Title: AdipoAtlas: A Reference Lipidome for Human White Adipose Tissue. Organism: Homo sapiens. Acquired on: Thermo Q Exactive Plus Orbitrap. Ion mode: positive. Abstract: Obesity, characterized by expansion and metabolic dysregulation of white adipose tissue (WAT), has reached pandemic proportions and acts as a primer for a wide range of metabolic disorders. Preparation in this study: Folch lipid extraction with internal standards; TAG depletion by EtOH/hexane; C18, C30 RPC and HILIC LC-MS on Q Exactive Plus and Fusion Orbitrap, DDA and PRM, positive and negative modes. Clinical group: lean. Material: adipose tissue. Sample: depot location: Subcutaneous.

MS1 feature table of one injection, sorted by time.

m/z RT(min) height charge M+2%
196.170 7.81 3.4e5 - -
764.594 7.81 2.5e5 2 -
739.572 7.82 3.4e5 1 -
363.162 7.83 1.8e6 - -
703.605 7.83 1.2e6 1 -
379.136 7.83 6.2e5 1 -
171.149 7.83 4.9e5 - -
736.564 7.83 3.6e5 1 -
185.076 7.83 2.7e5 - -
341.181 7.84 1.4e6 1 -
164.128 7.85 9.6e5 - -
703.533 7.85 5.5e5 - -
714.559 7.85 4.1e5 2 -
703.542 7.86 1.4e6 1 -
707.586 7.86 5.9e5 - -
703.616 7.86 5.9e5 - -
724.544 7.86 3.9e5 - -
1073.831 7.86 3.5e5 - -
724.053 7.86 2.7e5 - -
722.548 7.87 1.7e6 2 -
392.279 7.87 7.1e5 2 -
214.085 7.87 4.4e5 - -
732.535 7.87 3.5e5 2 -
731.534 7.88 5.6e5 2 -
442.228 7.89 7.0e5 - -
574.042 7.89 6.0e5 - -
214.095 7.89 4.8e5 - -
1074.333 7.89 4.7e5 1 -
721.539 7.89 3.2e5 2 -
764.051 7.89 2.9e5 - -
819.515 7.89 2.6e5 - -
704.619 7.89 2.5e5 - -
391.778 7.90 2.0e6 - -
428.373 7.90 1.8e6 1 -
741.530 7.90 1.3e6 1 -
175.891 7.90 7.6e5 2 -
723.552 7.90 6.7e5 - -
801.542 7.90 5.6e5 1 -
723.540 7.90 5.1e5 - -
370.257 7.90 4.6e5 - -
